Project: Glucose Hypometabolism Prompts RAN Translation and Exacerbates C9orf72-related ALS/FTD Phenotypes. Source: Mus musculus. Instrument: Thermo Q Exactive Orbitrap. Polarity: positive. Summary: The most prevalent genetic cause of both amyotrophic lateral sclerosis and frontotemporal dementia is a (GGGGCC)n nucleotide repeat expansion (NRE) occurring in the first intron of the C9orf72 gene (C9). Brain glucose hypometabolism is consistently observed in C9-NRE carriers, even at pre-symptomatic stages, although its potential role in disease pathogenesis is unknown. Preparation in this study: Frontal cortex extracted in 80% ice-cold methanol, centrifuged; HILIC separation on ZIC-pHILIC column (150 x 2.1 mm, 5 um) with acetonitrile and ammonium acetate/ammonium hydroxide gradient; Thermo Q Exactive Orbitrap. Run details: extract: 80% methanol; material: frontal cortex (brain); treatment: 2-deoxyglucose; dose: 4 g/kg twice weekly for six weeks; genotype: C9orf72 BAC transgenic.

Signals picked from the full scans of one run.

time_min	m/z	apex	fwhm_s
2.90	167.106	1.1e5	6
2.90	529.292	1.0e5	6
2.90	189.052	1.0e5	6
2.90	262.215	1.0e5	27
2.90	241.165	1.0e5	10
2.90	184.169	1.0e5	21
2.90	174.112	9.8e4	8
2.90	241.107	8.4e4	8
2.90	248.200	7.8e4	25
2.90	208.205	7.6e4	21
2.90	213.122	7.5e4	16
2.90	342.237	7.3e4	8
2.90	209.128	7.3e4	6
2.90	239.138	7.1e4	12
2.90	142.159	7.0e4	22
2.90	306.241	6.9e4	22
2.90	462.265	6.9e4	9
2.90	212.129	6.9e4	5
2.90	199.143	5.8e4	16
2.90	258.242	5.7e4	16
2.90	184.107	5.7e4	22
2.90	246.205	4.5e4	21
2.90	169.096	4.5e4	120
2.90	301.118	4.2e4	13
2.90	340.221	3.9e4	8
2.90	215.102	3.8e4	6
2.90	242.211	3.7e4	20
2.90	228.158	3.5e4	12
2.90	377.227	3.5e4	159
2.90	202.179	3.4e4	6
2.90	242.247	3.3e4	25
2.90	496.310	3.3e4	6
2.92	323.224	2.1e5	6
2.92	230.174	2.1e5	9
2.92	212.164	9.9e4	9
2.92	303.201	9.8e4	8
2.92	214.143	8.6e4	9
2.92	120.080	7.7e4	17
2.92	353.231	7.2e4	8
2.92	145.097	7.1e4	10
2.92	369.248	6.8e4	6
2.92	234.184	6.5e4	34
2.92	212.200	6.3e4	101
2.92	248.163	5.5e4	12
2.92	403.232	5.0e4	8
2.92	218.189	4.9e4	31
2.92	238.143	4.7e4	9
2.92	265.154	4.3e4	6
2.92	248.127	4.3e4	6
2.92	320.257	4.1e4	27
2.92	171.076	4.1e4	111
2.92	271.164	3.8e4	16
2.92	199.107	3.3e4	24
2.92	257.148	3.2e4	29
2.92	274.200	3.2e4	6
2.94	294.241	1.4e5	38
2.94	202.107	1.3e5	14
2.94	125.090	5.8e4	17
2.94	292.226	4.0e4	43
2.96	168.113	4.4e4	18
2.96	142.097	4.4e4	14
3.07	156.121	6.1e4	24
3.09	231.017	9.7e4	19
3.11	298.095	2.9e5	33
3.16	132.076	6.1e4	57
3.18	231.169	5.0e4	49
3.20	109.076	3.1e4	133
3.22	260.185	5.1e4	49
3.24	151.086	6.3e4	102
3.28	220.169	1.2e5	36
3.28	131.117	5.1e4	32
3.28	276.026	4.3e4	15
3.30	184.060	2.0e5	19
3.30	123.047	5.0e4	21
3.30	79.021	3.8e4	19
3.32	123.049	1.7e5	16
3.32	186.184	1.2e5	76
3.32	140.143	3.2e4	35
3.35	123.061	8.8e4	21
3.35	123.062	7.0e4	19
3.35	124.061	4.4e4	23
3.35	94.065	3.2e4	157
3.35	145.985	3.1e4	110
3.37	120.065	7.8e4	23
3.39	123.048	8.7e4	23
3.39	146.059	4.5e4	20
3.39	76.039	3.3e4	124
3.39	204.174	3.0e4	54
3.41	123.059	2.8e5	21
3.41	123.051	2.6e5	19
3.41	159.112	1.4e5	33
3.41	119.060	1.2e5	21
3.41	139.122	6.7e4	35
3.41	123.064	4.7e4	20
3.43	192.174	1.6e5	31
3.43	220.177	1.2e5	46
3.43	172.169	1.0e5	113
3.43	237.203	4.2e4	38
3.45	280.226	3.8e5	53
3.45	124.052	3.4e5	21
